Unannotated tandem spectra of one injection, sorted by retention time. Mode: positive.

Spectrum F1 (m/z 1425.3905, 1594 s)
mz 147.066 abund 8
mz 149.045 abund 91
mz 167.056 abund 20
mz 207.032 abund 15
mz 209.012 abund 11
mz 221.084 abund 100
mz 222.085 abund 17
mz 225.043 abund 87
mz 227.038 abund 11
mz 239.095 abund 33
mz 266.999 abund 19
mz 281.051 abund 75
mz 282.051 abund 22
mz 283.049 abund 14
mz 285.009 abund 57
mz 286.008 abund 9
mz 299.061 abund 81
mz 300.063 abund 22
mz 301.058 abund 10
mz 324.986 abund 10
mz 326.964 abund 10
mz 341.017 abund 58
mz 342.016 abund 15
mz 343.015 abund 13
mz 344.976 abund 25
mz 345.979 abund 8
mz 355.070 abund 53
mz 356.066 abund 15
mz 357.071 abund 11
mz 359.029 abund 54
mz 360.028 abund 17
mz 361.022 abund 11
mz 400.983 abund 18
mz 415.039 abund 16
mz 1407.106 abund 8
mz 1408.094 abund 14

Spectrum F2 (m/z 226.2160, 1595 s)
mz 86.070 abund 55
mz 100.059 abund 43
mz 110.094 abund 1
mz 114.121 abund 1
mz 122.066 abund 6
mz 123.039 abund 14
mz 126.146 abund 3
mz 128.143 abund 1
mz 136.085 abund 1
mz 137.053 abund 1
mz 138.120 abund 1
mz 141.085 abund 31
mz 142.042 abund 1
mz 150.131 abund 22
mz 155.101 abund 5
mz 164.191 abund 1
mz 165.988 abund 94
mz 167.086 abund 100
mz 168.149 abund 9
mz 169.109 abund 6
mz 180.215 abund 4
mz 184.233 abund 7
mz 207.238 abund 4
mz 208.199 abund 33
mz 209.190 abund 17

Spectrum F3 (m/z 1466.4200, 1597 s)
mz 786.381 abund 4
mz 840.900 abund 3
mz 887.376 abund 3
mz 916.010 abund 3
mz 965.182 abund 5
mz 1024.182 abund 3
mz 1050.768 abund 4
mz 1054.911 abund 2
mz 1059.601 abund 3
mz 1118.079 abund 3
mz 1210.854 abund 3
mz 1214.077 abund 3
mz 1218.521 abund 2
mz 1248.211 abund 4
mz 1274.622 abund 3
mz 1296.654 abund 3
mz 1302.179 abund 3
mz 1305.376 abund 3
mz 1316.361 abund 3
mz 1330.945 abund 3
mz 1334.777 abund 3
mz 1381.087 abund 7
mz 1381.770 abund 13
mz 1406.160 abund 5
mz 1407.118 abund 8
mz 1408.320 abund 8
mz 1411.067 abund 4
mz 1415.784 abund 7
mz 1423.236 abund 4
mz 1424.118 abund 5
mz 1429.404 abund 3
mz 1435.365 abund 4
mz 1447.198 abund 3
mz 1448.242 abund 23
mz 1449.296 abund 27
mz 1466.423 abund 100

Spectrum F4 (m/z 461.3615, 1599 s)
mz 85.060 abund 45
mz 97.004 abund 1
mz 99.070 abund 46
mz 112.994 abund 10
mz 141.013 abund 90
mz 141.841 abund 1
mz 148.929 abund 20
mz 155.059 abund 70
mz 167.100 abund 6
mz 208.853 abund 2
mz 255.177 abund 2
mz 287.163 abund 2
mz 289.075 abund 100
mz 291.186 abund 1
mz 303.102 abund 91
mz 305.326 abund 1
mz 307.159 abund 53
mz 311.249 abund 1
mz 321.176 abund 35
mz 381.348 abund 1
mz 383.210 abund 2
mz 387.216 abund 2
mz 401.309 abund 4
mz 403.214 abund 3
mz 404.359 abund 4
mz 405.308 abund 2
mz 419.408 abund 3
mz 425.367 abund 2
mz 442.288 abund 3
mz 443.380 abund 8
mz 444.367 abund 1
mz 452.773 abund 3

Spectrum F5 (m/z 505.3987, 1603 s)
mz 149.082 abund 4
mz 156.881 abund 3
mz 221.203 abund 3
mz 239.017 abund 3
mz 253.132 abund 20
mz 267.011 abund 4
mz 269.028 abund 11
mz 281.161 abund 3
mz 283.257 abund 7
mz 336.268 abund 3
mz 376.357 abund 3
mz 385.320 abund 4
mz 391.432 abund 4
mz 409.226 abund 4
mz 417.450 abund 13
mz 421.044 abund 6
mz 424.038 abund 3
mz 429.450 abund 3
mz 430.296 abund 3
mz 431.183 abund 5
mz 443.141 abund 3
mz 445.182 abund 22
mz 447.248 abund 14
mz 449.349 abund 3
mz 451.356 abund 4
mz 460.407 abund 3
mz 461.076 abund 4
mz 462.152 abund 4
mz 463.228 abund 5
mz 469.434 abund 15
mz 477.433 abund 3
mz 486.794 abund 8
mz 487.545 abund 40
mz 488.440 abund 9
mz 496.883 abund 100
mz 497.523 abund 20

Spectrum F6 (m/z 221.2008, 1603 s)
mz 105.089 abund 2
mz 109.087 abund 9
mz 115.020 abund 1
mz 119.145 abund 2
mz 123.090 abund 1
mz 130.960 abund 3
mz 133.122 abund 3
mz 150.166 abund 2
mz 153.125 abund 7
mz 161.129 abund 56
mz 162.042 abund 21
mz 163.098 abund 15
mz 164.136 abund 29
mz 165.155 abund 20
mz 171.200 abund 2
mz 173.124 abund 1
mz 175.167 abund 22
mz 177.087 abund 13
mz 179.140 abund 20
mz 180.230 abund 4
mz 189.064 abund 11
mz 190.992 abund 1
mz 192.214 abund 3
mz 193.174 abund 19
mz 202.154 abund 2
mz 203.191 abund 100
mz 209.188 abund 8

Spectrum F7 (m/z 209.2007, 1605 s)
mz 97.006 abund 1
mz 99.136 abund 1
mz 113.129 abund 2
mz 121.024 abund 4
mz 123.054 abund 5
mz 124.120 abund 10
mz 125.139 abund 2
mz 126.099 abund 1
mz 135.058 abund 6
mz 138.158 abund 1
mz 139.079 abund 21
mz 146.994 abund 1
mz 148.967 abund 51
mz 151.161 abund 2
mz 152.112 abund 29
mz 153.199 abund 25
mz 162.996 abund 3
mz 167.025 abund 32
mz 181.217 abund 8
mz 182.110 abund 49
mz 191.038 abund 100
mz 192.153 abund 21
mz 197.184 abund 1

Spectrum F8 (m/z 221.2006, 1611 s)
mz 109.048 abund 2
mz 124.119 abund 4
mz 125.136 abund 4
mz 130.857 abund 1
mz 133.076 abund 9
mz 136.045 abund 15
mz 148.965 abund 2
mz 151.144 abund 8
mz 155.131 abund 7
mz 161.078 abund 11
mz 162.019 abund 14
mz 163.157 abund 15
mz 164.080 abund 7
mz 165.034 abund 13
mz 175.183 abund 32
mz 179.100 abund 28
mz 180.042 abund 4
mz 189.047 abund 3
mz 193.121 abund 18
mz 203.065 abund 100
mz 204.049 abund 17

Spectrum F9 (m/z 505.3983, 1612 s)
mz 253.029 abund 25
mz 266.934 abund 5
mz 268.926 abund 18
mz 281.152 abund 10
mz 282.210 abund 5
mz 283.129 abund 11
mz 286.996 abund 5
mz 299.244 abund 6
mz 307.228 abund 5
mz 311.308 abund 5
mz 333.000 abund 6
mz 335.231 abund 7
mz 341.991 abund 6
mz 357.146 abund 6
mz 363.359 abund 5
mz 375.346 abund 6
mz 387.242 abund 6
mz 389.209 abund 8
mz 392.931 abund 8
mz 407.425 abund 5
mz 411.224 abund 5
mz 416.908 abund 8
mz 420.017 abund 11
mz 435.457 abund 5
mz 443.757 abund 5
mz 445.229 abund 22
mz 446.048 abund 7
mz 447.131 abund 17
mz 448.024 abund 5
mz 459.505 abund 7
mz 461.480 abund 5
mz 469.539 abund 13
mz 487.364 abund 85
mz 488.451 abund 26
mz 496.836 abund 100
mz 497.453 abund 32

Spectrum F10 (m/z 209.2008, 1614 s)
mz 85.066 abund 1
mz 93.037 abund 2
mz 107.007 abund 2
mz 110.092 abund 1
mz 113.069 abund 2
mz 121.057 abund 3
mz 124.104 abund 19
mz 126.041 abund 1
mz 133.132 abund 3
mz 135.079 abund 13
mz 137.137 abund 4
mz 139.144 abund 25
mz 148.946 abund 83
mz 149.900 abund 5
mz 151.105 abund 7
mz 152.109 abund 40
mz 153.126 abund 12
mz 163.142 abund 9
mz 165.075 abund 2
mz 167.074 abund 37
mz 168.202 abund 2
mz 173.128 abund 6
mz 176.846 abund 4
mz 181.158 abund 8
mz 182.108 abund 69
mz 182.789 abund 3
mz 191.038 abund 100
mz 192.035 abund 21
mz 206.216 abund 1

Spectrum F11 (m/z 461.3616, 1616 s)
mz 83.114 abund 7
mz 85.067 abund 39
mz 97.024 abund 3
mz 99.036 abund 49
mz 113.015 abund 7
mz 122.983 abund 1
mz 141.036 abund 92
mz 148.945 abund 13
mz 155.170 abund 67
mz 166.990 abund 3
mz 255.229 abund 1
mz 289.092 abund 100
mz 300.359 abund 1
mz 301.153 abund 1
mz 301.834 abund 4
mz 303.125 abund 77
mz 307.177 abund 46
mz 313.021 abund 2
mz 321.181 abund 36
mz 329.259 abund 1
mz 376.054 abund 1
mz 387.273 abund 1
mz 401.245 abund 4
mz 403.075 abund 4
mz 404.348 abund 4
mz 405.367 abund 2
mz 417.441 abund 2
mz 425.495 abund 2
mz 442.659 abund 4
mz 443.385 abund 10
mz 444.340 abund 3
mz 452.792 abund 5

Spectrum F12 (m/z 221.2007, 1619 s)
mz 109.122 abund 7
mz 111.030 abund 3
mz 113.103 abund 3
mz 122.070 abund 3
mz 123.143 abund 5
mz 124.124 abund 4
mz 129.060 abund 12
mz 133.058 abund 3
mz 137.127 abund 4
mz 140.879 abund 6
mz 150.055 abund 8
mz 151.050 abund 8
mz 159.087 abund 3
mz 161.029 abund 32
mz 162.069 abund 7
mz 164.213 abund 24
mz 165.207 abund 15
mz 175.142 abund 28
mz 175.840 abund 2
mz 177.078 abund 13
mz 185.159 abund 10
mz 189.157 abund 12
mz 193.223 abund 10
mz 197.133 abund 4
mz 203.142 abund 100

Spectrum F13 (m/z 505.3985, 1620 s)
mz 168.948 abund 4
mz 251.132 abund 5
mz 252.978 abund 26
mz 263.212 abund 4
mz 265.191 abund 4
mz 267.125 abund 10
mz 269.007 abund 11
mz 281.152 abund 5
mz 283.049 abund 4
mz 321.014 abund 5
mz 326.861 abund 4
mz 329.139 abund 4
mz 347.383 abund 4
mz 361.265 abund 8
mz 367.213 abund 4
mz 387.137 abund 6
mz 393.310 abund 5
mz 411.283 abund 3
mz 417.135 abund 7
mz 420.379 abund 4
mz 442.284 abund 3
mz 445.318 abund 19
mz 447.167 abund 21
mz 449.434 abund 4
mz 459.278 abund 3
mz 460.490 abund 7
mz 461.284 abund 6
mz 463.018 abund 12
mz 464.082 abund 4
mz 469.410 abund 7
mz 470.348 abund 9
mz 477.079 abund 6
mz 487.404 abund 100
mz 488.367 abund 28
mz 496.880 abund 100
mz 497.585 abund 10

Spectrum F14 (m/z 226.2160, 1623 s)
mz 100.059 abund 43
mz 114.113 abund 1
mz 122.041 abund 4
mz 127.159 abund 2
mz 136.127 abund 3
mz 140.996 abund 27
mz 141.973 abund 2
mz 150.076 abund 19
mz 152.093 abund 1
mz 155.133 abund 4
mz 164.186 abund 1
mz 166.034 abund 100
mz 167.113 abund 81
mz 168.058 abund 9
mz 169.158 abund 5
mz 180.149 abund 2
mz 184.098 abund 9
mz 208.109 abund 28
mz 209.224 abund 7

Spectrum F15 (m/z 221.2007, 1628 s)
mz 99.081 abund 11
mz 122.043 abund 5
mz 125.086 abund 6
mz 132.982 abund 2
mz 136.944 abund 7
mz 149.141 abund 4
mz 150.189 abund 4
mz 161.030 abund 42
mz 161.943 abund 8
mz 163.085 abund 8
mz 165.100 abund 33
mz 173.142 abund 1
mz 177.124 abund 2
mz 178.222 abund 2
mz 179.119 abund 14
mz 191.072 abund 2
mz 198.002 abund 1
mz 203.171 abund 100
mz 204.184 abund 35
mz 205.189 abund 5

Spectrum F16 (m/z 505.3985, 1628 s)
mz 111.003 abund 5
mz 189.077 abund 5
mz 209.065 abund 5
mz 252.964 abund 29
mz 265.240 abund 6
mz 266.959 abund 8
mz 268.913 abund 12
mz 271.145 abund 7
mz 281.225 abund 5
mz 282.872 abund 8
mz 343.217 abund 6
mz 346.261 abund 5
mz 351.421 abund 5
mz 370.869 abund 8
mz 384.391 abund 6
mz 411.272 abund 7
mz 417.312 abund 14
mz 418.331 abund 5
mz 431.236 abund 5
mz 444.305 abund 7
mz 445.279 abund 11
mz 447.171 abund 22
mz 459.396 abund 11
mz 460.297 abund 6
mz 461.284 abund 10
mz 462.460 abund 7
mz 463.413 abund 6
mz 468.859 abund 11
mz 469.530 abund 18
mz 470.395 abund 11
mz 487.337 abund 100
mz 488.391 abund 43
mz 490.868 abund 6
mz 496.087 abund 23
mz 496.869 abund 97
mz 497.539 abund 50

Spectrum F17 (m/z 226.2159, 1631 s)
mz 72.100 abund 4
mz 83.095 abund 2
mz 86.063 abund 48
mz 100.046 abund 43
mz 122.114 abund 3
mz 123.067 abund 10
mz 126.883 abund 3
mz 128.057 abund 2
mz 136.081 abund 4
mz 138.143 abund 1
mz 141.055 abund 29
mz 142.050 abund 2
mz 149.174 abund 1
mz 150.143 abund 15
mz 154.082 abund 1
mz 155.162 abund 3
mz 156.104 abund 2
mz 166.069 abund 100
mz 167.126 abund 83
mz 168.182 abund 7
mz 169.127 abund 5
mz 180.232 abund 2
mz 183.010 abund 2
mz 184.189 abund 7
mz 194.196 abund 1
mz 208.209 abund 24
mz 209.214 abund 13

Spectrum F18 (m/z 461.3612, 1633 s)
mz 85.090 abund 48
mz 99.066 abund 50
mz 113.082 abund 8
mz 139.862 abund 2
mz 141.044 abund 100
mz 148.987 abund 21
mz 155.058 abund 77
mz 167.026 abund 5
mz 251.291 abund 1
mz 286.801 abund 3
mz 289.205 abund 74
mz 300.839 abund 2
mz 303.229 abund 71
mz 307.222 abund 48
mz 308.178 abund 1
mz 321.239 abund 36
mz 401.354 abund 6
mz 403.241 abund 3
mz 404.426 abund 3
mz 425.479 abund 2
mz 443.386 abund 13
mz 444.475 abund 3
mz 453.048 abund 2

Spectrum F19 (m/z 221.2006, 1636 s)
mz 83.090 abund 2
mz 111.057 abund 15
mz 113.120 abund 5
mz 115.126 abund 3
mz 117.093 abund 2
mz 118.999 abund 1
mz 122.108 abund 3
mz 124.101 abund 2
mz 130.017 abund 4
mz 133.124 abund 7
mz 134.862 abund 2
mz 137.100 abund 3
mz 141.128 abund 3
mz 147.138 abund 3
mz 149.059 abund 3
mz 150.040 abund 9
mz 150.892 abund 3
mz 158.974 abund 2
mz 161.075 abund 15
mz 162.033 abund 3
mz 163.017 abund 13
mz 164.202 abund 5
mz 165.088 abund 8
mz 171.148 abund 3
mz 172.205 abund 3
mz 175.098 abund 11
mz 177.186 abund 18
mz 179.092 abund 8
mz 191.199 abund 6
mz 193.204 abund 10
mz 203.189 abund 100
mz 204.144 abund 22

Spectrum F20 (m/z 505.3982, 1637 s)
mz 167.157 abund 5
mz 207.165 abund 5
mz 209.216 abund 5
mz 213.067 abund 3
mz 253.025 abund 24
mz 255.164 abund 3
mz 269.061 abund 6
mz 283.175 abund 6
mz 323.323 abund 4
mz 334.786 abund 4
mz 347.246 abund 4
mz 349.236 abund 4
mz 363.296 abund 4
mz 365.080 abund 6
mz 392.405 abund 6
mz 394.386 abund 5
mz 401.169 abund 6
mz 406.674 abund 4
mz 420.226 abund 6
mz 421.263 abund 5
mz 425.149 abund 5
mz 428.343 abund 9
mz 429.348 abund 4
mz 441.411 abund 5
mz 445.408 abund 16
mz 446.216 abund 5
mz 447.253 abund 15
mz 449.341 abund 4
mz 460.445 abund 5
mz 463.395 abund 5
mz 464.224 abund 4
mz 469.447 abund 5
mz 487.352 abund 75
mz 488.436 abund 20
mz 497.023 abund 100
mz 499.385 abund 6

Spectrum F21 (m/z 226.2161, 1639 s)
mz 99.098 abund 3
mz 100.071 abund 46
mz 101.123 abund 1
mz 113.094 abund 1
mz 122.131 abund 2
mz 123.119 abund 10
mz 124.043 abund 2
mz 126.133 abund 1
mz 127.080 abund 3
mz 127.998 abund 1
mz 136.018 abund 3
mz 139.127 abund 1
mz 141.073 abund 33
mz 142.055 abund 2
mz 150.138 abund 14
mz 152.139 abund 2
mz 154.141 abund 3
mz 155.158 abund 6
mz 165.078 abund 4
mz 166.093 abund 100
mz 167.119 abund 80
mz 169.206 abund 3
mz 181.139 abund 2
mz 184.091 abund 13
mz 192.147 abund 1
mz 207.100 abund 2
mz 208.145 abund 24
mz 209.163 abund 10

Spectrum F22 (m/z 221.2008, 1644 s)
mz 98.998 abund 7
mz 121.063 abund 4
mz 123.121 abund 5
mz 135.128 abund 6
mz 136.093 abund 15
mz 137.069 abund 10
mz 139.103 abund 11
mz 147.165 abund 13
mz 149.149 abund 4
mz 150.076 abund 22
mz 151.067 abund 6
mz 151.913 abund 2
mz 161.034 abund 24
mz 161.916 abund 32
mz 163.204 abund 27
mz 164.188 abund 26
mz 165.059 abund 25
mz 175.137 abund 17
mz 179.006 abund 27
mz 180.047 abund 8
mz 185.218 abund 3
mz 189.043 abund 5
mz 193.030 abund 29
mz 203.093 abund 100
mz 204.196 abund 24
mz 206.224 abund 4

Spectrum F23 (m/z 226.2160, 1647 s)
mz 69.101 abund 2
mz 86.082 abund 53
mz 98.047 abund 2
mz 99.085 abund 2
mz 100.124 abund 42
mz 123.091 abund 7
mz 125.989 abund 2
mz 127.059 abund 3
mz 128.111 abund 2
mz 136.095 abund 3
mz 140.154 abund 2
mz 141.080 abund 31
mz 150.170 abund 15
mz 151.007 abund 2
mz 155.130 abund 5
mz 165.144 abund 4
mz 166.079 abund 100
mz 167.099 abund 67
mz 168.157 abund 3
mz 169.215 abund 6
mz 179.088 abund 1
mz 180.145 abund 1
mz 184.080 abund 9
mz 208.113 abund 24
mz 209.140 abund 10
mz 226.215 abund 2

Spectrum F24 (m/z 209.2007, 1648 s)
mz 97.093 abund 3
mz 107.039 abund 3
mz 108.102 abund 1
mz 109.096 abund 5
mz 109.990 abund 5
mz 111.070 abund 3
mz 121.073 abund 3
mz 122.070 abund 1
mz 123.129 abund 2
mz 124.085 abund 9
mz 125.137 abund 4
mz 127.168 abund 3
mz 133.082 abund 1
mz 135.109 abund 5
mz 138.146 abund 6
mz 139.112 abund 32
mz 145.007 abund 2
mz 148.957 abund 81
mz 150.117 abund 4
mz 152.140 abund 45
mz 163.190 abund 10
mz 167.074 abund 37
mz 167.953 abund 1
mz 173.036 abund 3
mz 177.078 abund 4
mz 181.194 abund 7
mz 191.076 abund 100
mz 192.136 abund 39

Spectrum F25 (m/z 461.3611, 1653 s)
mz 83.056 abund 10
mz 85.106 abund 51
mz 99.039 abund 54
mz 113.118 abund 9
mz 141.025 abund 100
mz 148.941 abund 19
mz 155.052 abund 85
mz 166.980 abund 5
mz 285.136 abund 1
mz 287.144 abund 2
mz 289.157 abund 89
mz 300.994 abund 2
mz 301.908 abund 5
mz 303.176 abund 90
mz 307.162 abund 51
mz 321.177 abund 48
mz 329.206 abund 1
mz 330.270 abund 1
mz 387.225 abund 1
mz 400.700 abund 2
mz 401.316 abund 6
mz 403.354 abund 3
mz 404.263 abund 4
mz 405.371 abund 3
mz 419.301 abund 1
mz 425.360 abund 2
mz 442.726 abund 2
mz 443.431 abund 10
mz 444.281 abund 4
mz 452.813 abund 6

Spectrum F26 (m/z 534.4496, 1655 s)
mz 186.061 abund 13
mz 250.295 abund 5
mz 263.128 abund 6
mz 267.117 abund 6
mz 281.010 abund 5
mz 311.166 abund 5
mz 342.880 abund 5
mz 347.091 abund 9
mz 348.160 abund 14
mz 350.958 abund 8
mz 385.204 abund 7
mz 403.322 abund 5
mz 406.270 abund 4
mz 434.143 abund 5
mz 436.399 abund 11
mz 446.412 abund 5
mz 447.435 abund 7
mz 449.380 abund 11
mz 450.373 abund 5
mz 460.364 abund 7
mz 474.278 abund 18
mz 475.444 abund 8
mz 478.489 abund 11
mz 481.276 abund 5
mz 488.520 abund 5
mz 489.425 abund 7
mz 492.337 abund 7
mz 498.208 abund 11
mz 499.284 abund 30
mz 503.520 abund 8
mz 506.476 abund 5
mz 516.396 abund 100
mz 517.314 abund 71
mz 525.030 abund 18
mz 525.828 abund 9
mz 528.932 abund 5

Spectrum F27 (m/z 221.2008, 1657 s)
mz 94.053 abund 10
mz 101.083 abund 9
mz 105.066 abund 3
mz 109.028 abund 16
mz 111.042 abund 8
mz 113.041 abund 11
mz 125.159 abund 2
mz 133.037 abund 5
mz 136.152 abund 19
mz 137.034 abund 2
mz 137.935 abund 4
mz 150.102 abund 9
mz 152.081 abund 5
mz 158.085 abund 5
mz 159.133 abund 11
mz 161.139 abund 30
mz 161.956 abund 11
mz 162.855 abund 27
mz 164.079 abund 34
mz 165.148 abund 15
mz 167.028 abund 3
mz 175.218 abund 18
mz 179.180 abund 6
mz 189.854 abund 5
mz 193.203 abund 31
mz 203.158 abund 100
mz 204.240 abund 36
mz 206.025 abund 3

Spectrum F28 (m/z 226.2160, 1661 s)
mz 83.109 abund 1
mz 86.085 abund 48
mz 99.114 abund 1
mz 100.060 abund 47
mz 101.062 abund 1
mz 121.096 abund 2
mz 121.992 abund 5
mz 123.026 abund 17
mz 123.969 abund 2
mz 125.118 abund 1
mz 126.832 abund 4
mz 128.881 abund 2
mz 136.151 abund 5
mz 140.109 abund 2
mz 141.098 abund 34
mz 150.055 abund 20
mz 154.132 abund 3
mz 155.019 abund 4
mz 165.048 abund 3
mz 166.084 abund 100
mz 167.107 abund 89
mz 168.147 abund 10
mz 169.161 abund 7
mz 179.117 abund 1
mz 180.112 abund 2
mz 183.133 abund 2
mz 184.203 abund 10
mz 190.101 abund 1
mz 194.166 abund 1
mz 198.176 abund 2
mz 208.096 abund 20
mz 209.150 abund 7

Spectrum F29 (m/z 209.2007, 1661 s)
mz 83.095 abund 6
mz 96.060 abund 1
mz 97.080 abund 3
mz 100.111 abund 16
mz 110.072 abund 7
mz 110.897 abund 3
mz 121.095 abund 2
mz 123.106 abund 5
mz 124.050 abund 19
mz 125.051 abund 2
mz 126.115 abund 3
mz 135.062 abund 3
mz 137.046 abund 1
mz 138.023 abund 5
mz 139.096 abund 11
mz 139.960 abund 3
mz 148.965 abund 88
mz 150.163 abund 7
mz 152.093 abund 38
mz 153.132 abund 13
mz 162.064 abund 2
mz 163.036 abund 16
mz 165.076 abund 2
mz 167.020 abund 43
mz 177.115 abund 8
mz 181.176 abund 10
mz 182.175 abund 85
mz 191.082 abund 100
mz 192.247 abund 38

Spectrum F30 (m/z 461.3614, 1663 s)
mz 83.081 abund 7
mz 85.052 abund 41
mz 97.085 abund 3
mz 99.085 abund 43
mz 113.040 abund 9
mz 141.014 abund 86
mz 141.857 abund 1
mz 148.908 abund 20
mz 155.037 abund 74
mz 167.016 abund 4
mz 287.164 abund 3
mz 289.046 abund 100
mz 290.060 abund 1
mz 293.302 abund 1
mz 300.906 abund 1
mz 301.829 abund 3
mz 303.082 abund 83
mz 305.810 abund 1
mz 307.143 abund 51
mz 321.152 abund 37
mz 329.110 abund 1
mz 347.161 abund 1
mz 349.235 abund 1
mz 387.271 abund 1
mz 401.290 abund 4
mz 403.226 abund 3
mz 404.374 abund 4
mz 405.338 abund 2
mz 442.356 abund 2
mz 443.292 abund 10
mz 444.301 abund 4
mz 452.327 abund 1
mz 452.999 abund 3

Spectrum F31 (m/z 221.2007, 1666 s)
mz 97.079 abund 2
mz 119.159 abund 3
mz 122.149 abund 3
mz 123.009 abund 3
mz 123.970 abund 2
mz 135.157 abund 5
mz 136.090 abund 15
mz 138.072 abund 3
mz 151.060 abund 2
mz 161.109 abund 6
mz 161.971 abund 9
mz 163.010 abund 4
mz 164.114 abund 13
mz 165.015 abund 12
mz 174.958 abund 17
mz 179.165 abund 10
mz 180.105 abund 1
mz 181.103 abund 1
mz 185.096 abund 3
mz 189.191 abund 5
mz 191.050 abund 5
mz 193.098 abund 5
mz 203.070 abund 100
mz 204.056 abund 14
mz 209.188 abund 3

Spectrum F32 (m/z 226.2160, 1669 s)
mz 84.117 abund 3
mz 86.070 abund 51
mz 100.056 abund 46
mz 109.035 abund 1
mz 111.113 abund 1
mz 122.093 abund 4
mz 123.121 abund 7
mz 124.117 abund 2
mz 126.059 abund 2
mz 126.981 abund 1
mz 128.083 abund 1
mz 138.083 abund 1
mz 141.046 abund 22
mz 142.006 abund 3
mz 150.065 abund 13
mz 152.066 abund 1
mz 153.122 abund 1
mz 155.134 abund 3
mz 164.139 abund 1
mz 165.067 abund 5
mz 166.066 abund 81
mz 167.096 abund 100
mz 168.112 abund 8
mz 184.081 abund 7
mz 185.073 abund 2
mz 194.190 abund 1
mz 198.093 abund 2
mz 208.106 abund 15
mz 209.202 abund 14

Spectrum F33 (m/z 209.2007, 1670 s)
mz 81.111 abund 2
mz 84.955 abund 1
mz 99.136 abund 3
mz 100.089 abund 29
mz 111.112 abund 2
mz 115.982 abund 1
mz 121.120 abund 4
mz 122.927 abund 2
mz 124.029 abund 14
mz 125.978 abund 6
mz 127.047 abund 3
mz 132.825 abund 2
mz 134.924 abund 8
mz 138.025 abund 4
mz 139.039 abund 37
mz 140.164 abund 1
mz 148.996 abund 85
mz 151.134 abund 8
mz 152.073 abund 40
mz 153.137 abund 14
mz 163.122 abund 11
mz 165.115 abund 4
mz 166.166 abund 11
mz 167.100 abund 52
mz 173.180 abund 5
mz 177.189 abund 2
mz 180.143 abund 1
mz 181.106 abund 8
mz 182.107 abund 59
mz 191.051 abund 100
mz 192.194 abund 19

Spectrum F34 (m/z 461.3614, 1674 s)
mz 83.085 abund 8
mz 85.055 abund 41
mz 97.101 abund 3
mz 99.058 abund 46
mz 113.113 abund 10
mz 141.003 abund 85
mz 148.954 abund 16
mz 155.034 abund 63
mz 166.943 abund 4
mz 255.117 abund 1
mz 286.995 abund 1
mz 289.071 abund 100
mz 289.694 abund 2
mz 295.220 abund 1
mz 296.119 abund 1
mz 301.170 abund 2
mz 303.073 abund 81
mz 307.128 abund 41
mz 321.149 abund 32
mz 373.206 abund 1
mz 401.227 abund 3
mz 403.243 abund 1
mz 404.313 abund 2
mz 419.195 abund 3
mz 442.320 abund 2
mz 443.405 abund 10
mz 444.304 abund 3
mz 452.782 abund 3

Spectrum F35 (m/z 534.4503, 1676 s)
mz 125.087 abund 5
mz 186.040 abund 25
mz 265.146 abund 9
mz 344.297 abund 6
mz 346.280 abund 6
mz 347.251 abund 8
mz 348.089 abund 15
mz 380.385 abund 6
mz 385.201 abund 5
mz 404.350 abund 8
mz 434.423 abund 9
mz 439.173 abund 12
mz 446.356 abund 6
mz 449.340 abund 21
mz 457.414 abund 7
mz 461.443 abund 11
mz 471.245 abund 5
mz 472.289 abund 13
mz 474.259 abund 29
mz 475.304 abund 11
mz 476.329 abund 23
mz 477.310 abund 7
mz 489.347 abund 6
mz 490.731 abund 7
mz 491.455 abund 5
mz 492.359 abund 8
mz 493.372 abund 5
mz 499.337 abund 10
mz 506.606 abund 6
mz 515.824 abund 11
mz 516.557 abund 79
mz 517.418 abund 100
mz 524.457 abund 5
mz 525.541 abund 18
mz 526.492 abund 16
mz 528.232 abund 7

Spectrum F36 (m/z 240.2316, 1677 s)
mz 100.089 abund 42
mz 123.106 abund 4
mz 136.156 abund 4
mz 140.123 abund 1
mz 141.126 abund 11
mz 143.173 abund 2
mz 155.151 abund 4
mz 164.068 abund 7
mz 168.180 abund 1
mz 178.164 abund 1
mz 180.125 abund 15
mz 181.143 abund 100
mz 182.011 abund 3
mz 198.163 abund 5
mz 212.073 abund 1
mz 222.215 abund 11
mz 223.229 abund 4

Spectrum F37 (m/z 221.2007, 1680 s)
mz 58.992 abund 9
mz 91.026 abund 5
mz 109.061 abund 12
mz 117.066 abund 4
mz 120.158 abund 11
mz 132.004 abund 10
mz 133.164 abund 1
mz 137.110 abund 4
mz 139.109 abund 2
mz 145.177 abund 4
mz 150.183 abund 20
mz 161.086 abund 36
mz 161.959 abund 4
mz 163.165 abund 14
mz 165.142 abund 20
mz 173.213 abund 3
mz 175.032 abund 29
mz 176.108 abund 12
mz 177.172 abund 13
mz 179.063 abund 38
mz 185.113 abund 4
mz 193.087 abund 46
mz 203.120 abund 100
mz 204.202 abund 22

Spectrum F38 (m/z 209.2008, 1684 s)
mz 85.101 abund 3
mz 100.070 abund 24
mz 108.985 abund 3
mz 110.092 abund 14
mz 111.059 abund 4
mz 121.004 abund 7
mz 124.080 abund 22
mz 125.069 abund 5
mz 126.098 abund 3
mz 127.155 abund 2
mz 134.988 abund 3
mz 138.125 abund 3
mz 139.071 abund 25
mz 147.118 abund 6
mz 148.180 abund 3
mz 149.056 abund 100
mz 150.011 abund 1
mz 151.103 abund 6
mz 152.110 abund 47
mz 153.104 abund 23
mz 161.178 abund 3
mz 163.096 abund 8
mz 165.179 abund 2
mz 166.125 abund 10
mz 167.022 abund 53
mz 168.143 abund 5
mz 173.151 abund 10
mz 180.156 abund 2
mz 181.207 abund 20
mz 182.165 abund 71
mz 191.152 abund 89

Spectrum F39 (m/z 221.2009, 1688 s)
mz 57.006 abund 7
mz 104.032 abund 2
mz 119.108 abund 3
mz 133.039 abund 8
mz 137.096 abund 7
mz 147.093 abund 2
mz 149.087 abund 28
mz 161.096 abund 34
mz 163.131 abund 29
mz 164.102 abund 13
mz 165.170 abund 2
mz 175.219 abund 23
mz 179.199 abund 29
mz 180.108 abund 1
mz 185.122 abund 14
mz 193.248 abund 6
mz 203.140 abund 100
mz 204.090 abund 14
mz 205.215 abund 2
mz 208.933 abund 3

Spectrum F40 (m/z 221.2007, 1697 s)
mz 103.989 abund 10
mz 109.092 abund 5
mz 111.000 abund 5
mz 118.128 abund 27
mz 122.105 abund 8
mz 123.110 abund 17
mz 124.035 abund 4
mz 125.078 abund 18
mz 133.088 abund 19
mz 135.028 abund 24
mz 136.133 abund 23
mz 139.140 abund 5
mz 150.198 abund 20
mz 152.159 abund 3
mz 159.103 abund 10
mz 162.061 abund 15
mz 163.200 abund 48
mz 165.213 abund 27
mz 175.124 abund 11
mz 176.095 abund 15
mz 177.047 abund 33
mz 178.002 abund 24
mz 179.170 abund 36
mz 189.079 abund 3
mz 203.087 abund 100
mz 203.975 abund 23
mz 206.148 abund 9

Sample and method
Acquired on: LTQ Velos ETD
Study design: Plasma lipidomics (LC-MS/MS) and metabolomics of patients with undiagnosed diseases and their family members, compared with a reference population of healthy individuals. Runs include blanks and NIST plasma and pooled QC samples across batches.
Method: LC-MS/MS lipidomics, positive mode
Run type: blank
Title: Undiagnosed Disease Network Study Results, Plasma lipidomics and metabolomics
